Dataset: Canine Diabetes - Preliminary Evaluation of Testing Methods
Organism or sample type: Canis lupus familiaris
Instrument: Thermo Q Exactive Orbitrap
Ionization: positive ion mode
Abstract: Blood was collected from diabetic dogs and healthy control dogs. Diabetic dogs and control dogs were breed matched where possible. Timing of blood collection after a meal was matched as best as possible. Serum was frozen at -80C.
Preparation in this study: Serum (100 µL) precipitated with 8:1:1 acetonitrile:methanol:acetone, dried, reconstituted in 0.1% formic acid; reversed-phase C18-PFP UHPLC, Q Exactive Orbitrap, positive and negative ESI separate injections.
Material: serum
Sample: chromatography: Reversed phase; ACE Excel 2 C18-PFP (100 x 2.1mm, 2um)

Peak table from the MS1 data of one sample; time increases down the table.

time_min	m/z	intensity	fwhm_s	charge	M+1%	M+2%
2.41	99.0032	3.0e5	70	-	-	-
2.41	83.0216	2.9e5	11	-	-	-
2.41	157.9734	2.1e5	15	-	-	-
2.41	90.9766	1.5e5	13	-	-	-
2.41	125.0024	2.3e5	68	-	-	-
2.42	160.1075	2.1e5	2	-	-	-
2.43	203.1385	8.6e5	2	1	11	-
2.44	83.0603	9.6e5	10	1	4	-
2.44	96.1591	7.1e5	2	-	-	-
2.44	164.1466	1.6e5	1	-	-	-
2.45	140.1516	2.0e5	1	-	-	-
2.45	87.0934	2.3e5	3	-	-	-
2.45	175.0219	1.7e5	2	-	-	-
2.46	285.1781	1.9e5	2	-	-	-
2.46	216.0537	1.0e6	6	-	-	-
2.46	263.1957	8.2e5	3	1	10	-
2.46	432.2374	5.2e5	3	1	12	-
2.46	347.1479	4.1e5	4	-	-	-
2.46	232.0263	3.4e5	5	-	-	-
2.46	176.0909	2.3e5	4	-	-	-
2.47	234.0644	2.7e5	4	-	-	-
2.47	176.0657	5.4e5	6	-	-	-
2.47	137.1182	4.3e5	5	-	-	-
2.47	155.0863	8.7e5	4	-	-	-
2.47	73.0281	2.8e5	3	-	-	-
2.48	91.1131	1.1e6	5	-	-	-
2.48	301.1425	2.3e5	2	-	-	-
2.48	366.6899	1.7e5	1	-	-	-
2.48	160.1032	2.2e5	5	-	-	-
2.48	126.9896	1.8e5	292	-	-	-
2.48	75.0311	4.7e5	4	-	-	-
2.49	132.2603	7.2e5	1	-	-	-
2.49	75.0312	4.8e5	3	-	-	-
2.49	86.1166	2.5e5	5	-	-	-
2.49	135.9452	2.2e5	192	-	-	-
2.49	79.5195	1.8e5	1	-	-	-
2.49	70.0126	1.1e6	12	-	-	-
2.49	85.0284	2.5e5	54	-	-	-
2.49	141.0908	1.6e5	127	-	-	-
2.50	81.5206	8.5e5	12	-	-	-
2.50	127.0388	2.7e5	201	-	-	-
2.50	127.0754	1.8e5	1	-	-	-
2.51	70.0126	1.1e6	2	-	-	-
2.51	188.0541	1.0e6	4	-	-	-
2.52	132.2635	3.4e5	1	-	-	-
2.52	81.5206	7.6e5	48	-	-	-
2.53	132.1443	1.2e6	1	-	-	-
2.53	79.5195	1.8e5	4	-	-	-
2.56	139.9820	7.5e5	311	-	-	-
2.56	110.0599	1.7e5	10	-	-	-
2.56	139.9631	4.0e5	302	-	-	-
2.56	144.9918	1.8e5	211	-	-	-
2.58	127.0752	1.7e5	203	-	-	-
2.60	130.0863	5.7e5	4	1	6	-
2.60	157.0969	6.9e5	4	1	7	-
2.65	294.1540	2.6e5	5	1	17	-
2.68	203.0075	3.9e5	4	1	5	-
2.68	226.0833	3.4e5	4	1	9	-
2.74	172.0576	1.0e6	4	1	6	-
2.74	162.0070	2.1e5	193	-	-	-
2.74	88.0757	2.1e5	224	-	-	-
2.82	169.0603	2.7e5	5	1	8	-
2.83	280.0895	2.8e5	4	1	13	-
2.84	161.0317	1.6e5	4	-	-	-
2.85	121.0395	7.7e5	4	1	7	-
2.88	202.1068	1.7e5	7	-	-	-
2.92	114.0549	3.7e5	7	1	7	-
2.93	158.1537	2.1e5	6	1	12	-
2.93	145.0492	1.9e5	105	-	-	-
2.94	294.1539	5.7e5	5	1	13	-
2.95	116.1069	3.7e5	6	1	7	-
3.00	194.0842	5.8e5	4	1	11	5
3.00	188.1277	3.7e5	5	1	11	-
3.01	151.0389	9.0e5	4	1	9	-
3.10	185.0916	2.4e5	5	-	-	-
3.11	156.0652	1.9e5	5	1	12	-
3.12	143.0812	1.7e5	5	-	-	-
3.15	154.0835	1.8e5	7	-	-	-
3.17	153.0519	5.1e5	7	1	7	-
3.17	131.0701	2.2e5	12	-	-	-
3.17	161.9689	1.8e5	197	-	-	-
3.17	113.0596	5.7e5	11	1	5	-
3.23	157.9736	2.2e5	203	-	-	-
3.29	156.0418	1.7e5	87	-	-	-
3.30	194.0840	6.7e5	4	1	10	4
3.33	129.0548	1.7e5	153	-	-	-
3.34	147.0437	5.4e5	4	1	11	-
3.34	88.5248	1.7e5	191	-	-	-
3.35	123.0438	1.2e6	5	1	8	-
3.35	266.0326	5.6e5	5	-	-	-
3.35	119.0489	5.5e5	4	1	8	-
3.35	210.0827	3.5e5	3	-	-	-
3.35	220.0365	3.3e5	3	-	-	-
3.35	363.1538	2.8e5	3	1	23	-
3.35	186.9805	2.1e5	216	-	-	-
3.35	79.5195	1.8e5	47	-	-	-
3.35	226.0450	1.6e5	4	-	-	-
3.35	83.0603	8.2e5	6	-	-	-
3.35	171.0746	6.0e5	4	-	-	-
3.35	107.0486	2.7e5	5	-	-	-
